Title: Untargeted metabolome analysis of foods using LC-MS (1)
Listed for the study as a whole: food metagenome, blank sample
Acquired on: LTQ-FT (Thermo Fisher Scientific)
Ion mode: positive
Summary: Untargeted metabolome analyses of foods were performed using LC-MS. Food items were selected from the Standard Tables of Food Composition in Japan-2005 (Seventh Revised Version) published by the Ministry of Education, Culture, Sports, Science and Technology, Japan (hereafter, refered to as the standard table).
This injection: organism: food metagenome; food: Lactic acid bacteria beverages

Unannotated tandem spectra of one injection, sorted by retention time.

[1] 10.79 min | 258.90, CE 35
strong (>30%): 190.8710 122.8779

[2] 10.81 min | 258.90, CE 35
strong (>30%): 190.8056 122.7957

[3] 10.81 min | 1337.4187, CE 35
strong (>30%): 1277.5994 1175.5381 1157.5745 995.3981 851.3525
medium (5-30%): 1013.4919 833.3839 1217.5439 1115.5427 671.3809 509.2119 1319.3767 791.5270
weak (<5%): 953.3950 689.4882

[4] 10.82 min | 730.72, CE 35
strong (>30%): 646.6082 578.6100 494.5776
medium (5-30%): 510.5828 562.6390 662.4588 594.3016 426.6808 442.7541

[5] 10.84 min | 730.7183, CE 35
strong (>30%): 646.6172 578.5572
medium (5-30%): 562.6144 594.4600 662.4816 478.7122
weak (<5%): 569.2206 410.7397 683.8469

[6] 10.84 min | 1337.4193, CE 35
strong (>30%): 1277.4923 1175.5115 1157.4626 995.3987 851.3611
medium (5-30%): 833.2884 1013.4021 671.3002 1217.4373 509.2758 791.3225 1115.5499 953.3531
weak (<5%): 689.4022

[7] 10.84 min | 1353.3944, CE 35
strong (>30%): 1293.4380 1191.4316
medium (5-30%): 1173.4562 1029.4690 1233.4082 1011.4769 867.3125
weak (<5%): 849.3744 1131.4163

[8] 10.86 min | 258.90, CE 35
strong (>30%): 190.8535 122.8467

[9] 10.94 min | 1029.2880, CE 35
strong (>30%): 969.3708 867.4115
medium (5-30%): 849.3258 705.4044
weak (<5%): 1011.2468 543.3669

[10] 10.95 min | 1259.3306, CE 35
strong (>30%): 1214.3384 1106.4519
medium (5-30%): 1173.9719 884.3602 1006.4589

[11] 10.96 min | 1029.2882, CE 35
strong (>30%): 969.4585 867.2548
medium (5-30%): 849.3912 687.4553 543.1893 705.2369
weak (<5%): 1011.4780

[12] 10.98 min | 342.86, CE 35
strong (>30%): 274.7490 258.8754
medium (5-30%): 206.7941

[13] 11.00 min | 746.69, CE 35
strong (>30%): 662.7000 700.9127 594.3586
medium (5-30%): 649.2317 377.8853 617.2447 692.1565 422.2802 663.3865 578.8876 375.0226 235.1549

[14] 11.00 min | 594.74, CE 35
strong (>30%): 510.6002
medium (5-30%): 488.6911 426.7175 526.7314

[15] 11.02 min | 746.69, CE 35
strong (>30%): 662.5681 686.6946 361.1434 610.6810 699.8200
medium (5-30%): 426.9355 660.4824 661.7003 657.5113 594.3628

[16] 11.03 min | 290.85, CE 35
strong (>30%): 206.7804

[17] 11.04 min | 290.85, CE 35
strong (>30%): 206.7633

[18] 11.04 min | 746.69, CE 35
strong (>30%): 729.4706
medium (5-30%): 662.4371 610.4597 348.2204 594.5439 730.2997 494.7145 491.4586 585.0022 716.1428 692.5925 471.8749 730.9053 548.2523 590.4743 724.4222

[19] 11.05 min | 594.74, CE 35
strong (>30%): 510.6054
medium (5-30%): 426.7244 526.6072
weak (<5%): 488.7303

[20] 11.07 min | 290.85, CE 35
strong (>30%): 206.7666

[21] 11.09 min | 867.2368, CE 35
strong (>30%): 807.4165 705.3484
medium (5-30%): 687.2495 782.0562 849.4072 782.6849 698.6653 683.8158 808.5723 822.0114
weak (<5%): 641.1656 850.0535 588.9324 602.3905 747.0660 730.4631 543.2263 440.7763

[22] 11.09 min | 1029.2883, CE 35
strong (>30%): 970.3610 969.3069 868.4153 867.4309
medium (5-30%): 849.3624 850.2719 706.3651 705.3158 910.3721
weak (<5%): 909.3212 1011.4016 1012.6073 808.3502

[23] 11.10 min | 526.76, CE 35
strong (>30%): 290.7938 358.7886 375.0656 374.4200
medium (5-30%): 274.7134 420.7922 480.8690 466.8898 458.3682 347.1716 235.2349 436.2503 406.3947 508.3066
weak (<5%): 357.9678 504.3969 474.2863 443.2646

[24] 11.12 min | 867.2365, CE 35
strong (>30%): 807.3050 705.4697
medium (5-30%): 782.5868 687.2011 849.4553 530.4334 698.5071 528.6224
weak (<5%): 696.5486 817.5720 760.7768 451.5325 525.1567 543.1337 722.7844 780.8721 857.4581

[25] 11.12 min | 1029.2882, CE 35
strong (>30%): 969.3448 970.4386 867.3755 868.3447
medium (5-30%): 849.3480 850.3282 705.3118
weak (<5%): 909.3132 706.2366 1011.3923 543.2141

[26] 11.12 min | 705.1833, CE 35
strong (>30%): 543.1229 620.6922 645.2605 687.2722
medium (5-30%): 658.7392 678.1533 623.9188 548.4575 683.3334 507.2333 446.3152 539.0366 685.5255 451.2903 534.7781 621.3036 501.1699 554.1642

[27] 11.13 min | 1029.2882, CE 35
strong (>30%): 970.4253 971.3621 868.1772 869.3671
medium (5-30%): 969.6725 851.4127 850.5112 706.3029 1012.3135 707.3115 910.3717 911.5116 1013.4932 545.4049
weak (<5%): 849.3334 688.4341 923.4932 920.5775

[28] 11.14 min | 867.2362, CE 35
strong (>30%): 807.3516 705.2961 687.2632
medium (5-30%): 849.5249 258.2954 800.8802
weak (<5%): 543.3412 747.2797 789.0942 714.3542 544.6646 780.4584 669.2756 525.1954

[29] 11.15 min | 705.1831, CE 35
strong (>30%): 543.1799 645.1667 687.3839
medium (5-30%): 525.3653 659.0062 381.2495 644.3913 536.8838 598.1234 345.1920 362.4167 674.3561 363.0762
weak (<5%): 605.9744 569.3578 637.3765 453.1044 584.3032

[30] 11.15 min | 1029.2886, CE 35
strong (>30%): 969.3438 867.2905 970.3857
medium (5-30%): 868.3585 705.2925 850.3431 849.2845 1011.4276 909.3861 1012.4248
weak (<5%): 706.1656 543.1842

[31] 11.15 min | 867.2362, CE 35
strong (>30%): 807.3697 705.4056 808.3645 687.1773
medium (5-30%): 850.3406 688.0026 849.4496 689.3979 525.3355 747.3420 706.3652 456.0731
weak (<5%): 821.5247 809.3908

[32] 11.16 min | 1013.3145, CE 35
strong (>30%): 953.3983 851.4584 833.4237 689.4099
medium (5-30%): 671.3394 527.3322 509.3233 893.4055 995.4111 954.4871 791.2899

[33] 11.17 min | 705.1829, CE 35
strong (>30%): 543.2526 645.3508 585.4884 582.0593
medium (5-30%): 681.3703 542.3890 421.8029 617.5383 381.3657 444.9448 687.2852 615.2943 525.3472 418.3326 362.1456
weak (<5%): 482.1395

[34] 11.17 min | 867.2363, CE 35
strong (>30%): 807.3650 705.2152 808.2770
medium (5-30%): 687.3156 706.2900 543.2212 849.3986 689.4484 799.6578 688.0904
weak (<5%): 544.3908 787.7224 525.2852 568.8654 850.2097

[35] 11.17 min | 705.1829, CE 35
strong (>30%): 645.5813 543.2446
medium (5-30%): 687.3306 525.2872 646.5024 526.4487 687.9366 307.1464 544.5074 455.7286 363.3451 413.7112
weak (<5%): 562.1396 637.6975

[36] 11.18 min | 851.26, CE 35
strong (>30%): 791.4341 689.4114 671.3609 527.3047 509.2488
medium (5-30%): 792.4582 731.3541 833.3512 672.2277 690.2269 347.0960
weak (<5%): 629.2774

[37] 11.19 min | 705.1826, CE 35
strong (>30%): 645.3349 543.3243 380.9728 688.2916
medium (5-30%): 544.3959 525.1719 363.1924 687.4316 502.4631 646.1478 315.9136
weak (<5%): 248.1988

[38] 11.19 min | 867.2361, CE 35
strong (>30%): 807.3165 705.2053 808.2707
medium (5-30%): 687.2993 706.4276 543.2178 849.3658 689.3264 544.2132 747.7586
weak (<5%): 850.5135 777.4205 616.1215

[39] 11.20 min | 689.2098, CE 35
strong (>30%): 629.3287 527.2702 509.2648 671.3262
medium (5-30%): 569.3911 630.4108 365.2179 467.2318 347.2305 510.3624 528.3227
weak (<5%): 672.3666

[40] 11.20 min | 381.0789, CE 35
strong (>30%): 363.2477 352.9938 369.2961 344.3179
medium (5-30%): 218.2072 159.0518 340.2434 320.9131

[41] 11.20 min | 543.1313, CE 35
strong (>30%): 381.1289 525.3706 363.1827 533.5677 483.0660 524.3205 506.2345 326.1484 324.1389 468.4158 380.0610
medium (5-30%): 422.1984 473.5516 327.2479 461.9854 295.8546 444.9998 294.0946

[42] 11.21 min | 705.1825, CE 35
strong (>30%): 645.3445 543.3088 687.4198
medium (5-30%): 525.4464 688.5119 646.4725 544.3035 526.3727 625.6906 539.7025 569.5173 487.0613

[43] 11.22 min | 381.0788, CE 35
strong (>30%): 362.1828 363.2029
medium (5-30%): 314.1207 260.9409 265.9375 213.1349 295.2602 226.0374 216.0541

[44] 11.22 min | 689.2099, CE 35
strong (>30%): 629.3101 527.2781 509.2925 671.3448
medium (5-30%): 569.3256 630.3939 365.2852 347.2133 467.3270 528.3531 510.3547
weak (<5%): 672.3669 599.3495

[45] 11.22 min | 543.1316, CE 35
strong (>30%): 524.2440 381.2161 506.2436
medium (5-30%): 363.3018 525.2103 296.1757 435.1650 483.2951 422.3813 362.3398 465.1534 397.1151 370.1943 444.1514 382.4472 291.1533 294.2330 504.0503

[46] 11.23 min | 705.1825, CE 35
strong (>30%): 365.2469 647.2391
medium (5-30%): 535.3530 506.3220 545.1835 526.2579 544.0976
weak (<5%): 527.3973 646.3796

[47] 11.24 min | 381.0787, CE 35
strong (>30%): 362.2996
medium (5-30%): 345.4177 218.2387 363.1127 343.8980 361.2457 320.8686 284.3529 248.1929
weak (<5%): 342.1625

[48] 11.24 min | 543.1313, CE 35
strong (>30%): 524.3272 381.1929 506.2888
medium (5-30%): 531.0418 507.4453 371.2869 525.1747 363.2452 326.0600 376.8048 294.0993 463.0721 382.4248 485.1182 483.0361 453.1748 296.3519
weak (<5%): 362.2767

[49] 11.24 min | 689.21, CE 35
strong (>30%): 527.2985 629.3323 509.2539
medium (5-30%): 671.2982 569.3121 630.3903 365.1640 347.2020 528.2908 510.3337 467.3088
weak (<5%): 672.4955

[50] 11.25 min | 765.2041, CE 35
strong (>30%): 560.1844 423.0230 331.1056 435.3057 607.6458 419.3037

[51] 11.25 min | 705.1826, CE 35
strong (>30%): 365.1981
medium (5-30%): 647.3146 646.2870

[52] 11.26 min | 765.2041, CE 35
strong (>30%): 746.9949 721.1937 486.9551 480.3963
medium (5-30%): 504.4250 243.0327 645.3697

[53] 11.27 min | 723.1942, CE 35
strong (>30%): 381.2034
medium (5-30%): 624.8987
weak (<5%): 423.2430

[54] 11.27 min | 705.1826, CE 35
strong (>30%): 365.1705
weak (<5%): 545.2213

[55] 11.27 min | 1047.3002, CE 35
strong (>30%): 987.8158 314.2060

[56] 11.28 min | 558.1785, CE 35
strong (>30%): 215.9912
medium (5-30%): 198.1247 439.0856 540.4260 443.1729 498.9073

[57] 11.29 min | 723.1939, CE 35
strong (>30%): 381.2276
medium (5-30%): 625.3499
weak (<5%): 615.3553

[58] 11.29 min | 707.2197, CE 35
strong (>30%): 365.1664

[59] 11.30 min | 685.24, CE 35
strong (>30%): 676.1851 433.0264 666.5355 530.4012 667.4863 288.3460 325.2364 523.1393
medium (5-30%): 368.4506 486.4576

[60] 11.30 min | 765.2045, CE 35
strong (>30%): 331.3300 675.7750 747.5513 705.7761

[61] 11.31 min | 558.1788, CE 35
strong (>30%): 215.9738
medium (5-30%): 198.0777 439.1498

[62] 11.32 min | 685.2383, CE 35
strong (>30%): 342.9965 522.6812 666.2506 432.6840 357.6838 666.9076 505.1979 325.0345

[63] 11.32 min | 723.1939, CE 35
strong (>30%): 381.2646 551.7879
medium (5-30%): 525.2335 542.9703 218.1943 556.3569

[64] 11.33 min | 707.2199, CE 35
strong (>30%): 365.1886

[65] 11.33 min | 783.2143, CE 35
strong (>30%): 723.5597

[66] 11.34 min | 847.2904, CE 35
strong (>30%): 535.6092 589.1936 362.3495

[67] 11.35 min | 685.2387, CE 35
strong (>30%): 666.9042 342.8571 648.9695 325.0405 504.9363
medium (5-30%): 486.8492 666.1977

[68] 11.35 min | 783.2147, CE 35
strong (>30%): 439.3270 642.5298
medium (5-30%): 400.0055 300.3095

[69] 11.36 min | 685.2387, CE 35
strong (>30%): 666.8461 342.8772
medium (5-30%): 649.0182 486.3377 324.8395 487.0845 504.7558
weak (<5%): 523.0364 647.4706

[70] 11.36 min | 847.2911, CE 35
strong (>30%): 820.4703 781.7665

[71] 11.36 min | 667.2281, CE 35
strong (>30%): 648.7313
medium (5-30%): 504.5872 469.9901

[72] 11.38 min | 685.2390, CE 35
strong (>30%): 666.8989 342.9852
medium (5-30%): 648.8990 504.9518 324.9851 486.9592

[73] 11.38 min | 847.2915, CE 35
strong (>30%): 394.1537 530.2625

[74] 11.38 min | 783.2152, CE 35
strong (>30%): 737.1193 505.2277 728.5069
